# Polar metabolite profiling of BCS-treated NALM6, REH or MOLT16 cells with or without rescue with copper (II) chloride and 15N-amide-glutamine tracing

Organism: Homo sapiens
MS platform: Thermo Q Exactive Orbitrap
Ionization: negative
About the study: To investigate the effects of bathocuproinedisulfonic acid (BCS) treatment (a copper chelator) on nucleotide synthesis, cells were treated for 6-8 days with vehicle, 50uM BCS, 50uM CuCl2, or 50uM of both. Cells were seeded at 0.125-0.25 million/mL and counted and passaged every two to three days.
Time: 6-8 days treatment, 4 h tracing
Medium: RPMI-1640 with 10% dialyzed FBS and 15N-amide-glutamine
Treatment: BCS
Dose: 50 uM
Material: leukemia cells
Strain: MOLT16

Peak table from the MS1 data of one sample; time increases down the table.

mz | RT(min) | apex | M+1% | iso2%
127.005 | 6.23 | 5.9e5 | - | -
230.996 | 6.23 | 5.9e5 | - | -
229.999 | 6.23 | 4.2e5 | - | -
98.025 | 6.23 | 4.1e5 | - | -
259.964 | 6.23 | 3.5e5 | - | -
259.966 | 6.23 | 3.1e5 | - | -
394.924 | 6.25 | 1.2e6 | - | -
261.975 | 6.26 | 1.1e6 | - | -
135.032 | 6.26 | 8.3e5 | - | -
214.996 | 6.26 | 7.4e5 | - | -
126.988 | 6.26 | 7.1e5 | - | -
168.047 | 6.26 | 5.9e5 | - | -
257.935 | 6.26 | 4.6e5 | - | -
198.987 | 6.26 | 4.2e5 | - | -
200.985 | 6.26 | 3.3e5 | - | -
641.945 | 6.28 | 6.7e5 | - | -
394.901 | 6.28 | 3.4e5 | - | -
258.091 | 6.28 | 2.0e6 | - | -
306.967 | 6.28 | 1.0e6 | - | -
123.988 | 6.28 | 7.6e5 | - | -
154.059 | 6.28 | 6.8e5 | - | -
257.955 | 6.28 | 5.6e5 | - | -
165.042 | 6.28 | 4.9e5 | - | -
165.998 | 6.28 | 4.7e5 | - | -
139.031 | 6.28 | 4.6e5 | - | -
396.175 | 6.28 | 4.2e5 | - | -
245.972 | 6.30 | 1.1e6 | - | -
394.916 | 6.30 | 6.4e5 | - | -
257.870 | 6.30 | 2.0e6 | - | -
409.044 | 6.30 | 2.0e6 | - | -
255.234 | 6.30 | 8.9e5 | - | -
154.997 | 6.30 | 8.6e5 | - | -
277.944 | 6.30 | 7.5e5 | - | -
124.988 | 6.30 | 7.1e5 | - | -
167.989 | 6.30 | 5.5e5 | - | -
262.983 | 6.30 | 5.2e5 | - | -
258.012 | 6.30 | 4.7e5 | - | -
292.965 | 6.30 | 4.6e5 | - | -
226.997 | 6.30 | 4.5e5 | - | -
258.028 | 6.30 | 4.4e5 | - | -
115.005 | 6.30 | 4.3e5 | - | -
176.985 | 6.30 | 3.9e5 | - | -
399.960 | 6.30 | 3.8e5 | - | -
259.871 | 6.30 | 3.0e5 | - | -
394.764 | 6.32 | 1.5e6 | - | -
257.876 | 6.33 | 1.2e6 | - | -
139.007 | 6.33 | 4.3e5 | - | -
392.037 | 6.35 | 7.1e5 | - | -
307.001 | 6.35 | 6.9e5 | - | -
336.020 | 6.35 | 6.6e5 | - | -
310.978 | 6.35 | 4.7e5 | - | -
338.958 | 6.35 | 4.4e5 | - | -
378.970 | 6.35 | 3.8e5 | - | -
74.025 | 6.35 | 3.8e5 | - | -
110.026 | 6.35 | 3.6e5 | - | -
259.094 | 6.35 | 2.8e5 | - | -
286.972 | 6.35 | 2.1e5 | - | -
71.014 | 6.38 | 8.1e5 | - | -
246.986 | 6.38 | 3.3e5 | - | -
260.094 | 6.38 | 2.7e5 | - | -
410.961 | 6.40 | 8.9e5 | - | -
108.004 | 6.40 | 4.2e5 | - | -
91.030 | 6.40 | 3.7e5 | - | -
105.021 | 6.40 | 3.3e5 | - | -
626.953 | 6.40 | 3.2e5 | - | -
368.010 | 6.43 | 4.8e5 | - | -
140.992 | 6.43 | 3.5e5 | - | -
259.964 | 6.43 | 2.8e5 | - | -
322.980 | 6.43 | 2.7e5 | - | -
426.955 | 6.44 | 6.0e5 | - | -
234.970 | 6.45 | 4.1e5 | - | -
136.042 | 6.45 | 4.1e5 | - | -
258.874 | 6.45 | 2.4e5 | - | -
395.008 | 6.47 | 2.1e6 | - | -
395.181 | 6.47 | 2.1e6 | - | -
277.996 | 6.47 | 2.1e6 | - | -
395.995 | 6.47 | 1.9e6 | - | -
390.038 | 6.47 | 1.8e6 | - | -
87.997 | 6.47 | 1.7e6 | - | -
427.940 | 6.47 | 1.7e6 | - | -
307.004 | 6.47 | 1.6e6 | - | -
306.967 | 6.47 | 1.5e6 | - | -
395.941 | 6.47 | 1.5e6 | - | -
152.986 | 6.47 | 1.5e6 | - | -
154.998 | 6.47 | 1.4e6 | - | -
625.950 | 6.47 | 1.2e6 | - | -
584.977 | 6.47 | 1.0e6 | - | -
378.970 | 6.47 | 8.9e5 | - | -
153.990 | 6.47 | 7.6e5 | - | -
396.934 | 6.47 | 7.0e5 | - | -
123.010 | 6.47 | 6.9e5 | - | -
316.040 | 6.47 | 6.9e5 | - | -
246.024 | 6.47 | 6.8e5 | - | -
306.842 | 6.47 | 6.6e5 | - | -
167.989 | 6.47 | 6.5e5 | - | -
307.970 | 6.47 | 6.4e5 | - | -
294.994 | 6.47 | 5.5e5 | - | -
338.958 | 6.47 | 5.3e5 | - | -
206.991 | 6.47 | 4.9e5 | - | -
337.014 | 6.47 | 4.9e5 | - | -
